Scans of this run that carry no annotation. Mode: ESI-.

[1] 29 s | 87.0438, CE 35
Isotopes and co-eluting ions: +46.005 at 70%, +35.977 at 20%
(62.7648; 3) / (62.7687; 3) / (66.5553; 3) / (69.4676; 3) / (71.0775; 3) / (72.4662; 3) / (75.6747; 3) / (75.6774; 3) / (78.7112; 3) / (87.0439; 100)

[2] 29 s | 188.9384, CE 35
(56.9945; 90) / (59.9840; 13) / (82.9528; 31) / (162.9592; 4) / (188.9385; 100)

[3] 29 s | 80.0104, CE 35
(61.9695; 100) / (65.9284; 68) / (71.0801; 67)

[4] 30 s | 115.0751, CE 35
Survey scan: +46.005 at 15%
(54.9458; 4) / (71.0125; 7) / (71.0490; 10) / (73.0394; 11) / (93.0102; 4) / (97.9300; 13) / (115.0753; 100)

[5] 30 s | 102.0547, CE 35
(61.9871; 49) / (65.9994; 5) / (66.0828; 5) / (73.0282; 62) / (92.8606; 5) / (98.8797; 4) / (102.0548; 100)

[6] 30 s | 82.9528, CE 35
(66.9580; 5) / (82.9528; 100)

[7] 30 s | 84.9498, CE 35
(68.9550; 4) / (84.9499; 100)

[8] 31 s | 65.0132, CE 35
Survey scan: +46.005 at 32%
(56.0615; 1) / (65.0133; 100)

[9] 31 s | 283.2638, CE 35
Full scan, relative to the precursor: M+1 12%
(283.2641; 100)

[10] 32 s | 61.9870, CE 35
(61.9871; 100) / (61.9951; 22)

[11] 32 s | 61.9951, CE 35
(61.9871; 100) / (61.9951; 22)

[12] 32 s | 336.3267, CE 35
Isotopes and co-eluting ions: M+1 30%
(58.0285; 5) / (82.9527; 2) / (84.9499; 4) / (161.2072; 2) / (188.9389; 2) / (336.3272; 100)

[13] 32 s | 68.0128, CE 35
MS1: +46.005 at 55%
(50.0024; 42) / (65.9973; 3) / (68.0129; 100)

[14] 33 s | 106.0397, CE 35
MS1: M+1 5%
(59.9952; 14) / (64.0180; 10) / (65.0133; 14) / (106.0398; 100)

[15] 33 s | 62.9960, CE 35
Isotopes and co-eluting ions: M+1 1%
(62.9961; 100)

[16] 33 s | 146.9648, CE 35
(61.9871; 100)

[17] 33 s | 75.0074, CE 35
(50.0327; 3) / (50.8913; 3) / (59.9660; 10) / (65.7866; 3) / (68.8214; 4) / (69.3606; 3) / (72.9920; 4) / (75.0075; 100)

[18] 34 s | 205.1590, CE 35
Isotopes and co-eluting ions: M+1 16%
(56.9945; 8) / (59.9840; 2) / (72.9684; 1) / (166.0534; 4) / (189.1277; 1) / (205.1591; 100)

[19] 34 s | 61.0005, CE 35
(60.9918; 100)

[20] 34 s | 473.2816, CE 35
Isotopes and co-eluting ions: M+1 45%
(190.9021; 1) / (193.1734; 1) / (205.1593; 7) / (220.8239; 1) / (355.7158; 1) / (416.8402; 1) / (457.2513; 4) / (473.2824; 100)

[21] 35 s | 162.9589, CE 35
(56.9945; 100) / (61.9871; 5) / (82.0398; 4) / (121.0507; 16) / (122.9664; 40) / (140.9771; 29) / (162.9591; 7)

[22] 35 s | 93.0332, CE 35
(65.0133; 2) / (65.0384; 1) / (65.9973; 1) / (68.9347; 1) / (73.0103; 2) / (74.9895; 1) / (93.0333; 100)

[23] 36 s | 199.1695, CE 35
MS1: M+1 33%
(57.9810; 2) / (65.0132; 3) / (78.9569; 3) / (135.0440; 4) / (199.1697; 100)

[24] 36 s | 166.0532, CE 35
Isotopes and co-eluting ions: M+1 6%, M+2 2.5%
(79.9561; 48) / (80.9639; 4) / (166.0534; 100)

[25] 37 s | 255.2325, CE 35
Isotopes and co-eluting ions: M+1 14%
(255.2327; 100)

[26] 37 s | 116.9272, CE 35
(73.0282; 1) / (99.9245; 21) / (116.9273; 100)

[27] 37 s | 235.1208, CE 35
(177.0912; 35) / (190.0992; 2) / (207.1382; 2) / (216.1027; 2) / (217.0864; 4) / (217.1102; 5) / (218.0944; 14) / (220.0974; 5) / (220.1463; 3) / (235.1210; 100)

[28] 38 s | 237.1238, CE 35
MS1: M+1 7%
(64.0401; 1) / (110.0597; 1) / (127.1645; 1) / (150.1278; 1) / (178.0945; 1) / (178.8774; 1) / (193.1338; 7) / (218.0524; 2) / (229.1585; 1) / (237.1240; 100)

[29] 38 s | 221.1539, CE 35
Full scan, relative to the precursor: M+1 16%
(56.9945; 2) / (71.0488; 1) / (72.9683; 1) / (121.0280; 1) / (127.0756; 1) / (140.0998; 1) / (164.0832; 2) / (207.1389; 1) / (219.1382; 2) / (221.1541; 100)

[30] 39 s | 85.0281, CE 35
(68.9550; 100) / (85.0282; 36)

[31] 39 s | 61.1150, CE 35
(60.9918; 100)

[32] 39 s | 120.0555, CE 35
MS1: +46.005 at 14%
(51.9536; 2) / (61.9871; 4) / (63.0195; 2) / (65.9974; 2) / (79.0289; 3) / (79.9561; 2) / (93.0333; 2) / (102.8762; 2) / (120.0555; 100)

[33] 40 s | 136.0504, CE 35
(65.0133; 33) / (65.9975; 25) / (67.0287; 37) / (68.9858; 27) / (118.0397; 39) / (136.0504; 100)

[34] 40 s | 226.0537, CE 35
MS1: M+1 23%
(57.0333; 94) / (61.9871; 12) / (92.0493; 6) / (141.0005; 27) / (156.0115; 100) / (220.0177; 11) / (226.0537; 63)

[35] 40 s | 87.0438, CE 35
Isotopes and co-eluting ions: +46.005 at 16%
(56.6437; 3) / (57.1778; 3) / (66.5104; 2) / (72.4203; 2) / (75.6765; 3) / (87.0439; 100)

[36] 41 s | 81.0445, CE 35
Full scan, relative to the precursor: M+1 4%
(64.0180; 5) / (65.0132; 18) / (81.0445; 100)

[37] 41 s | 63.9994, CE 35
(62.9960; 1) / (63.9612; 2) / (63.9914; 100) / (63.9994; 26)

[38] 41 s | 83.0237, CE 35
(66.9580; 58) / (83.0238; 100)

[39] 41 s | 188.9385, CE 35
(56.9945; 90) / (59.9840; 15) / (82.9528; 21) / (188.9385; 100)

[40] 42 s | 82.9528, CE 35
(66.9580; 5) / (82.9529; 100)

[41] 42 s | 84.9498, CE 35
(68.9551; 5) / (84.9499; 100)

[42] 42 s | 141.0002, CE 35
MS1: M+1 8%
(63.9612; 58) / (66.0791; 9) / (74.9925; 100) / (90.9370; 10) / (93.0333; 21) / (141.0003; 47)

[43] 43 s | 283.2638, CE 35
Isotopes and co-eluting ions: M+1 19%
(283.2641; 100)

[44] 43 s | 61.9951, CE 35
(61.9871; 100) / (61.9951; 24)

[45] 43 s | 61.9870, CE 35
(61.9871; 100) / (61.9951; 24)

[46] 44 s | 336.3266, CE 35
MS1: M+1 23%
(58.0286; 4) / (84.9498; 4) / (164.1505; 2) / (204.1795; 2) / (215.9053; 13) / (221.2219; 2) / (246.8465; 2) / (297.8278; 2) / (302.0364; 2) / (336.3272; 100)

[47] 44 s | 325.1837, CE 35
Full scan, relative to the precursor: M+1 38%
(128.0322; 1) / (183.0112; 18) / (184.0191; 3) / (325.1841; 100)

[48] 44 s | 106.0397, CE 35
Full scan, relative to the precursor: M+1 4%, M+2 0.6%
(59.9953; 7) / (64.0180; 10) / (65.0133; 13) / (79.0292; 1) / (106.0398; 100)

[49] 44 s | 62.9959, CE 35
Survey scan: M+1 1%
(60.9919; 1) / (62.9961; 100)

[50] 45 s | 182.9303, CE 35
(72.0437; 44) / (76.9901; 100) / (143.0477; 52) / (156.0558; 41) / (165.8979; 40)

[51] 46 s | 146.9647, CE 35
(61.9871; 100)

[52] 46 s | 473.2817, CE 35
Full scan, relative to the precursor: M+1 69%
(69.9834; 1) / (153.9570; 1) / (205.1593; 6) / (346.1302; 1) / (348.8851; 1) / (379.2605; 1) / (410.2700; 1) / (416.8406; 1) / (457.2523; 4) / (473.2825; 100)

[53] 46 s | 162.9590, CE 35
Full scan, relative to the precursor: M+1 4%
(56.9945; 100) / (61.9872; 4) / (121.0508; 14) / (122.9664; 44) / (140.9770; 31) / (162.9589; 9)

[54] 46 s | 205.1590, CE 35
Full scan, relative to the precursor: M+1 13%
(56.9945; 10) / (59.9840; 2) / (72.9683; 1) / (166.0534; 4) / (189.1277; 1) / (205.1591; 100)

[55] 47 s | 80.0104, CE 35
(54.6700; 79) / (55.7200; 93) / (57.0566; 94) / (58.5681; 79) / (58.8073; 99) / (63.1917; 100) / (63.2541; 82) / (68.7544; 74)

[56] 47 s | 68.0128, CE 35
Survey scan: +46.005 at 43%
(50.0024; 36) / (65.9973; 3) / (68.0129; 100)

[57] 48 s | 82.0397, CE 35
(64.0180; 6) / (65.9973; 10) / (66.0086; 10) / (66.0166; 5) / (66.9580; 37) / (82.0397; 100)

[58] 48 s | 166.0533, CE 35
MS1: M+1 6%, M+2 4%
(79.9561; 48) / (80.9639; 4) / (166.0534; 100)

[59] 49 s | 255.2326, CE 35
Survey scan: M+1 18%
(255.2328; 100)

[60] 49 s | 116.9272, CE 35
(73.0282; 1) / (90.0085; 1) / (99.9245; 20) / (116.9273; 100)

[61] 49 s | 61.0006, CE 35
(60.9918; 100)

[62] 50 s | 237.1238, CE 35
(75.8821; 1) / (96.0275; 1) / (96.8830; 1) / (150.1275; 1) / (164.1848; 1) / (164.9602; 1) / (193.1338; 6) / (209.1323; 1) / (218.0456; 3) / (237.1240; 100)

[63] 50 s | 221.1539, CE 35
(56.9946; 2) / (71.0491; 1) / (72.9684; 1) / (114.9367; 1) / (121.0284; 1) / (127.0755; 1) / (164.0832; 1) / (207.1385; 1) / (219.1296; 2) / (221.1542; 100)

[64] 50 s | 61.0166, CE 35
(60.9919; 100)

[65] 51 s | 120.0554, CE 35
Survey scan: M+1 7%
(61.9871; 3) / (65.9074; 2) / (65.9973; 3) / (73.0042; 2) / (75.9183; 2) / (75.9450; 2) / (79.0290; 4) / (93.0083; 2) / (96.0749; 3) / (120.0555; 100)

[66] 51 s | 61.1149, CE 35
(60.9918; 100)

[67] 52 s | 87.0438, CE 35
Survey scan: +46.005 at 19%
(77.0112; 4) / (87.0439; 100)

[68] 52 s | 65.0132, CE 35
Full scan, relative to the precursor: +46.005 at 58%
(64.0054; 2) / (64.9691; 1) / (65.0133; 100)

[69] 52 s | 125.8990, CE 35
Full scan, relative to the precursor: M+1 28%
(74.9883; 3) / (108.8904; 2) / (125.8986; 100)

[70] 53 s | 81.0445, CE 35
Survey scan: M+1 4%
(64.0180; 5) / (65.0133; 20) / (81.0445; 100)

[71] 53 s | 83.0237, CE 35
(66.9580; 80) / (83.0238; 100)

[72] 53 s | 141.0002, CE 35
(56.9473; 9) / (63.9612; 61) / (69.9308; 9) / (74.9926; 100) / (75.9245; 9) / (120.9797; 10) / (141.0005; 73)

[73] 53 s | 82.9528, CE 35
(66.9580; 5) / (82.9529; 100)

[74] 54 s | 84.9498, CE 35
(68.9550; 5) / (84.9499; 100)

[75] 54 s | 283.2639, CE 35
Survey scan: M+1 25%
(283.2641; 100)

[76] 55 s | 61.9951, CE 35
(61.9871; 100) / (61.9951; 25)

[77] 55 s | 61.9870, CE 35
(61.9871; 100) / (61.9951; 25)

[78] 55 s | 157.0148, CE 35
(65.0132; 3) / (74.9925; 3) / (78.9721; 6) / (79.9799; 6) / (90.9701; 20) / (92.0493; 13) / (93.0527; 60) / (115.0289; 3) / (130.0400; 13) / (157.0151; 100)

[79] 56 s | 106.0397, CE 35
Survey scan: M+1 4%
(59.9953; 5) / (64.0180; 13) / (65.0132; 14) / (79.0289; 1) / (106.0398; 100)

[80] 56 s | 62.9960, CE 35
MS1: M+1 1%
(60.9919; 1) / (62.9961; 100)

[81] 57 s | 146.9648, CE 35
(61.9871; 100)

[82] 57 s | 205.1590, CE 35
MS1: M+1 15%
(56.9945; 9) / (59.9840; 3) / (72.9685; 1) / (166.0535; 4) / (189.1273; 1) / (205.1591; 100)

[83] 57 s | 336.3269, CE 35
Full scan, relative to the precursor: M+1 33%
(58.0285; 5) / (71.9441; 2) / (84.9499; 3) / (169.1892; 1) / (188.9385; 2) / (224.8871; 2) / (336.3271; 100)

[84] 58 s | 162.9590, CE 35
(56.9945; 100) / (121.0508; 13) / (122.9664; 40) / (136.0504; 4) / (140.9771; 26) / (162.9591; 9)

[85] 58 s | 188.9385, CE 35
(56.9945; 89) / (59.9840; 15) / (82.9528; 14) / (188.9386; 100)

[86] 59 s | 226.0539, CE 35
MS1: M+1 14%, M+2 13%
(57.0333; 100) / (61.9872; 11) / (63.9611; 5) / (92.0492; 9) / (141.0005; 30) / (156.0115; 99) / (208.1697; 5) / (226.0540; 58)

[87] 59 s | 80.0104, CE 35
(51.0817; 50) / (54.9655; 54) / (56.0063; 58) / (59.0200; 55) / (61.9693; 100)

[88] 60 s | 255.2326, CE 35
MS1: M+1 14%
(255.2326; 100)

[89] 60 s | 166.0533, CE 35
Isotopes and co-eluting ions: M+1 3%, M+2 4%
(79.9561; 47) / (80.9639; 4) / (166.0534; 100)

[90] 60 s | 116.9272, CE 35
(73.0282; 1) / (90.0084; 1) / (99.9245; 20) / (116.9273; 100)

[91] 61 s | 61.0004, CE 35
(60.9918; 100)

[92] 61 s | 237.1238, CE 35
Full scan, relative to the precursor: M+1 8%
(59.9359; 1) / (69.0854; 1) / (94.9084; 1) / (142.1432; 1) / (150.1279; 1) / (179.0970; 1) / (183.1096; 1) / (193.1340; 6) / (219.1365; 1) / (237.1240; 100)

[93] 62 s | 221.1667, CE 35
(56.9945; 91) / (72.9685; 48) / (127.0751; 34) / (134.0363; 34) / (159.1427; 31) / (164.0833; 100) / (207.1380; 78)

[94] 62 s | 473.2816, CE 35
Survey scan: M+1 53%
(53.0184; 1) / (205.1591; 6) / (299.2230; 1) / (361.9135; 1) / (416.8404; 1) / (457.2511; 4) / (473.2824; 100)

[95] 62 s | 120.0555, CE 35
(61.9871; 4) / (65.0133; 4) / (79.0290; 3) / (79.9560; 5) / (120.0556; 100)

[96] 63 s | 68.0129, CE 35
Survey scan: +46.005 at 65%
(50.0024; 33) / (55.9928; 2) / (57.9090; 2) / (66.4315; 2) / (68.0129; 100)

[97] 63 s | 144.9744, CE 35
(69.0689; 12) / (77.0133; 14) / (97.0360; 13) / (99.0803; 16) / (118.0399; 100)

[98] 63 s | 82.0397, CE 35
(53.0732; 3) / (64.0180; 5) / (65.9974; 5) / (66.0085; 10) / (66.0166; 7) / (66.9580; 23) / (82.0398; 100)

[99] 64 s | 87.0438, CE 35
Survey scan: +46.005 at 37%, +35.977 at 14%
(50.1892; 3) / (52.6094; 3) / (59.6994; 2) / (60.8799; 3) / (61.3628; 3) / (63.8657; 3) / (69.4377; 3) / (69.4971; 3) / (74.9239; 3) / (87.0439; 100)

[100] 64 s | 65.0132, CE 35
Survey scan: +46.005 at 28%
(63.9613; 1) / (64.0055; 3) / (64.9691; 2) / (64.9787; 1) / (65.0133; 100) / (65.0715; 1)

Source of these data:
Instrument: Q Exactive
Preparation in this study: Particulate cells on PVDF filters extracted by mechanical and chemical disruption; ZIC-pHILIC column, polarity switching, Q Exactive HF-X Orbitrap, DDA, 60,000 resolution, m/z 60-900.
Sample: latitude and longitude as deposited: 48.15 N, 123.01 W; method: HILIC negative mode DDA; treatment: 13C7,15N-labelled homarine; setting: Puget Sound seawater, 8 m depth, summer; time: 96 hours; dose: 90 nM; material: marine particulate matter on filter
Title: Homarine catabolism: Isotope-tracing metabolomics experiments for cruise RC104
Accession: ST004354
